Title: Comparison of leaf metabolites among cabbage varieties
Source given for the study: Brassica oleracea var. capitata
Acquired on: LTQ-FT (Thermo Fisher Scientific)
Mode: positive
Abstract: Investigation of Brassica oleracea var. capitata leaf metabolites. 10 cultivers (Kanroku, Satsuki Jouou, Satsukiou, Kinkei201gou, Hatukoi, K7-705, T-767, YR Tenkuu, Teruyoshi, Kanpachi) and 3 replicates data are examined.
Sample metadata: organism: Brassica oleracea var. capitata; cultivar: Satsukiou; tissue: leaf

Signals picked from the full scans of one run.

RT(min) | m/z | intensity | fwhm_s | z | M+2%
54.57 | 1139.695 | 9.2e3 | 25 | - | -
54.57 | 628.499 | 8.2e3 | 30 | - | -
54.57 | 931.541 | 7.7e3 | 11 | - | -
54.57 | 382.036 | 5.8e3 | 19 | - | -
54.57 | 493.101 | 5.1e3 | 38 | - | -
54.61 | 309.997 | 2.4e4 | 17 | - | -
54.61 | 359.751 | 1.2e4 | 21 | - | -
54.61 | 1065.637 | 1.1e4 | 23 | - | -
54.61 | 1220.782 | 9.4e3 | 21 | - | -
54.64 | 844.672 | 1.0e4 | 44 | - | -
54.64 | 584.473 | 8.2e3 | 25 | - | -
54.64 | 1134.746 | 8.0e3 | 36 | - | -
54.64 | 610.211 | 6.2e3 | 15 | - | -
54.67 | 223.540 | 9.3e3 | 13 | - | -
54.67 | 1118.797 | 5.3e3 | 15 | - | -
54.70 | 378.018 | 1.0e4 | 13 | - | -
54.70 | 1101.634 | 6.2e3 | 15 | - | -
54.73 | 1125.611 | 1.9e4 | 25 | 1 | -
54.73 | 845.692 | 1.5e4 | 64 | - | -
54.73 | 1382.398 | 7.2e3 | 17 | 1 | -
54.73 | 1115.733 | 6.2e3 | 11 | - | -
54.73 | 1140.735 | 4.8e3 | 11 | - | -
54.73 | 1123.823 | 4.2e3 | 15 | - | -
54.76 | 266.232 | 9.5e3 | 11 | - | -
54.76 | 1123.507 | 8.9e3 | 55 | - | -
54.80 | 825.546 | 1.4e4 | 11 | - | -
54.80 | 686.484 | 9.5e3 | 13 | - | -
54.80 | 1124.797 | 4.8e3 | 22 | - | -
54.83 | 1119.653 | 8.0e3 | 47 | - | -
54.83 | 1114.730 | 6.9e3 | 23 | - | -
54.83 | 376.051 | 5.1e3 | 9 | - | -
54.86 | 777.233 | 1.0e4 | 58 | - | -
54.86 | 378.049 | 5.5e3 | 17 | - | -
54.89 | 702.552 | 5.6e3 | 15 | - | -
54.92 | 570.510 | 8.2e3 | 11 | - | -
54.92 | 1140.620 | 7.2e3 | 9 | - | -
54.95 | 934.647 | 1.4e4 | 17 | - | -
54.95 | 1443.400 | 7.1e3 | 15 | - | -
55.05 | 469.354 | 2.8e4 | 47 | - | -
55.05 | 470.357 | 1.6e4 | 38 | - | -
55.08 | 612.290 | 3.2e4 | 14 | - | -
55.08 | 626.279 | 3.0e4 | 17 | - | -
55.08 | 570.827 | 2.6e4 | 8 | - | -
55.08 | 811.876 | 2.4e4 | 26 | - | -
55.08 | 540.964 | 2.3e4 | 5 | - | -
55.08 | 553.263 | 2.1e4 | 9 | - | -
55.08 | 1102.636 | 2.1e4 | 9 | 1 | -
55.08 | 570.326 | 1.9e4 | 14 | - | -
55.08 | 379.028 | 1.7e4 | 17 | - | -
55.08 | 811.459 | 1.7e4 | 12 | - | -
55.08 | 556.943 | 1.7e4 | 9 | - | -
55.08 | 611.262 | 1.6e4 | 17 | - | -
55.08 | 539.622 | 1.3e4 | 39 | - | -
55.08 | 1103.781 | 8.5e3 | 9 | - | -
55.10 | 641.272 | 4.5e4 | 18 | - | -
55.10 | 541.617 | 3.9e4 | 8 | - | -
55.10 | 1080.891 | 3.2e4 | 12 | - | -
55.10 | 640.288 | 2.2e4 | 16 | 1 | -
55.10 | 843.457 | 1.6e4 | 19 | - | -
55.10 | 235.186 | 1.2e4 | 15 | - | -
55.10 | 625.254 | 8.9e3 | 22 | - | -
55.13 | 1080.556 | 4.0e4 | 16 | - | -
55.13 | 657.266 | 2.0e4 | 24 | - | -
55.13 | 1495.756 | 1.9e4 | 29 | - | -
55.13 | 818.897 | 1.8e4 | 13 | - | -
55.16 | 1114.554 | 4.5e4 | 26 | 2 | -
55.16 | 236.182 | 2.8e4 | 6 | - | -
55.16 | 1102.623 | 1.8e4 | 17 | - | -
55.16 | 308.996 | 1.1e4 | 9 | - | -
55.16 | 551.331 | 9.9e3 | 22 | - | -
55.18 | 1081.224 | 2.8e4 | 16 | - | -
55.18 | 311.987 | 2.1e4 | 8 | - | -
55.18 | 819.368 | 7.9e3 | 16 | - | -
55.21 | 819.417 | 3.5e4 | 17 | - | -
55.21 | 311.999 | 2.9e4 | 5 | - | -
55.21 | 579.271 | 2.1e4 | 14 | - | -
55.21 | 534.938 | 1.9e4 | 41 | - | -
55.21 | 313.992 | 1.8e4 | 14 | - | -
55.21 | 611.278 | 1.7e4 | 14 | - | -
55.23 | 1080.222 | 2.5e4 | 16 | - | -
55.26 | 267.950 | 2.0e4 | 9 | - | -
55.26 | 311.988 | 1.9e4 | 17 | - | -
55.26 | 818.397 | 1.8e4 | 22 | 1 | -
55.26 | 812.408 | 1.7e4 | 9 | - | -
55.26 | 812.922 | 1.1e4 | 45 | - | -
55.28 | 312.998 | 4.4e4 | 19 | - | -
55.28 | 265.954 | 2.9e4 | 8 | - | -
55.31 | 810.977 | 7.1e3 | 9 | - | -
55.39 | 377.042 | 3.0e4 | 22 | - | -
55.39 | 307.989 | 2.5e4 | 17 | - | -
55.39 | 1102.637 | 2.0e4 | 26 | - | -
55.39 | 1081.557 | 1.1e4 | 10 | - | -
55.39 | 1118.655 | 6.6e3 | 17 | 1 | -
55.44 | 829.390 | 8.3e3 | 13 | - | -
55.44 | 658.270 | 6.3e3 | 6 | - | -
55.46 | 610.296 | 3.5e4 | 24 | - | -
55.46 | 380.032 | 3.5e4 | 7 | - | -
55.46 | 1101.629 | 3.1e4 | 27 | - | -
55.46 | 269.948 | 1.5e4 | 10 | - | -
55.46 | 541.617 | 1.4e4 | 15 | - | -
55.46 | 306.980 | 1.1e4 | 29 | - | -
55.46 | 1118.691 | 7.5e3 | 25 | - | -
55.46 | 1218.475 | 6.9e3 | 10 | - | -
55.46 | 611.311 | 6.4e3 | 49 | - | -
55.49 | 1114.522 | 5.5e3 | 7 | - | -
55.53 | 312.991 | 6.8e3 | 9 | - | -
55.53 | 378.019 | 4.5e3 | 9 | - | -
55.56 | 1125.657 | 7.7e3 | 19 | - | -
55.56 | 376.047 | 5.4e3 | 19 | - | -
55.56 | 1124.534 | 5.0e3 | 18 | - | -
55.56 | 309.979 | 4.3e3 | 13 | - | -
55.58 | 380.032 | 3.2e4 | 12 | - | -
55.58 | 311.992 | 2.7e4 | 16 | - | -
55.58 | 223.541 | 9.8e3 | 13 | - | -
55.58 | 1335.881 | 7.9e3 | 16 | - | -
55.58 | 310.008 | 7.2e3 | 28 | - | -
55.58 | 1125.619 | 6.8e3 | 19 | - | -
55.58 | 265.958 | 6.1e3 | 10 | - | -
55.58 | 311.983 | 4.7e3 | 25 | - | -
55.58 | 307.980 | 4.4e3 | 18 | - | -
55.61 | 818.938 | 5.3e3 | 13 | - | -
55.63 | 235.182 | 4.3e4 | 21 | - | -
55.63 | 810.803 | 6.6e3 | 34 | - | -
55.63 | 610.230 | 4.3e3 | 9 | - | -
55.63 | 541.292 | 3.9e3 | 15 | - | -
55.68 | 265.949 | 1.0e4 | 6 | - | -
55.71 | 313.992 | 2.1e4 | 28 | - | -
55.71 | 497.747 | 1.8e4 | 16 | - | -
55.71 | 265.952 | 1.7e4 | 18 | - | -
55.71 | 1217.461 | 9.8e3 | 13 | 1 | -
55.71 | 811.961 | 8.3e3 | 33 | - | -
55.71 | 223.535 | 7.9e3 | 12 | - | -
55.71 | 810.493 | 7.5e3 | 9 | - | -
55.71 | 540.932 | 6.7e3 | 18 | - | -
55.71 | 810.301 | 6.3e3 | 28 | - | -
55.71 | 1118.644 | 6.0e3 | 7 | - | -
55.71 | 611.242 | 4.3e3 | 16 | - | -
55.73 | 1123.649 | 2.9e4 | 28 | - | -
55.73 | 307.989 | 1.7e4 | 10 | - | -
55.73 | 810.286 | 6.7e3 | 21 | - | -
55.78 | 310.998 | 1.9e4 | 11 | - | -
55.78 | 609.353 | 6.8e3 | 9 | - | -
55.81 | 1360.714 | 7.3e3 | 12 | 2 | -
55.83 | 541.282 | 3.4e4 | 10 | - | -
55.83 | 379.039 | 2.0e4 | 27 | - | -
55.83 | 818.898 | 1.5e4 | 13 | - | -
55.83 | 829.392 | 9.6e3 | 18 | - | -
55.83 | 1080.528 | 8.7e3 | 8 | - | -
55.83 | 1118.655 | 7.6e3 | 34 | - | -
55.83 | 625.253 | 6.6e3 | 55 | - | -
55.86 | 380.033 | 3.5e4 | 13 | 1 | -
55.86 | 1101.632 | 2.8e4 | 21 | - | -
55.86 | 269.948 | 1.7e4 | 9 | - | -
55.86 | 811.881 | 1.3e4 | 12 | 2 | -
55.86 | 1218.522 | 8.3e3 | 36 | - | -
55.86 | 642.277 | 8.1e3 | 19 | - | -
55.86 | 610.323 | 5.7e3 | 15 | - | -
55.88 | 1124.725 | 1.3e4 | 9 | - | -
55.88 | 835.917 | 8.7e3 | 15 | - | -
55.88 | 843.458 | 6.9e3 | 18 | - | -
55.88 | 1125.610 | 5.4e3 | 12 | - | -
55.93 | 312.998 | 4.6e4 | 15 | - | -
55.93 | 570.827 | 1.5e4 | 30 | - | -
55.93 | 609.229 | 1.4e4 | 18 | - | -
55.93 | 818.376 | 1.0e4 | 16 | - | -
55.93 | 1125.547 | 9.7e3 | 15 | - | -
55.93 | 1335.876 | 9.1e3 | 10 | - | -
55.93 | 811.484 | 7.2e3 | 7 | - | -
55.93 | 1119.652 | 5.5e3 | 12 | - | -
55.96 | 235.183 | 4.1e4 | 6 | - | -
55.96 | 810.841 | 3.9e4 | 19 | - | -
55.96 | 377.042 | 2.3e4 | 6 | - | -
55.96 | 313.992 | 2.1e4 | 13 | - | -
55.96 | 269.948 | 1.7e4 | 19 | - | -
55.96 | 311.006 | 1.2e4 | 21 | - | -
55.96 | 1217.520 | 1.0e4 | 42 | - | -
55.96 | 1361.718 | 9.7e3 | 28 | - | -
55.96 | 533.266 | 8.8e3 | 15 | - | -
55.96 | 810.297 | 8.6e3 | 13 | - | -
55.96 | 609.209 | 7.9e3 | 21 | - | -
55.96 | 235.185 | 7.7e3 | 16 | - | -
55.96 | 810.495 | 6.4e3 | 19 | 3 | -
55.96 | 380.041 | 4.0e3 | 9 | - | -
55.98 | 1124.655 | 2.2e4 | 10 | - | -
56.00 | 311.988 | 1.7e4 | 6 | - | -
56.00 | 541.615 | 9.3e3 | 9 | - | -
56.00 | 311.983 | 3.9e3 | 7 | - | -
56.03 | 1124.614 | 1.7e4 | 28 | - | -
56.03 | 1123.053 | 5.9e3 | 18 | - | -
56.08 | 265.955 | 4.7e4 | 7 | - | -
56.08 | 267.953 | 3.7e4 | 10 | - | -
56.10 | 834.410 | 3.4e4 | 53 | - | -
56.10 | 307.989 | 2.9e4 | 21 | - | -
56.10 | 818.398 | 2.0e4 | 40 | - | -
56.10 | 626.346 | 1.6e4 | 19 | - | -
56.10 | 1080.222 | 1.3e4 | 47 | - | -
56.10 | 818.871 | 1.1e4 | 10 | - | -
56.10 | 553.597 | 1.0e4 | 30 | - | -
56.10 | 834.371 | 5.6e3 | 16 | - | -
56.13 | 1123.530 | 7.8e3 | 13 | - | -
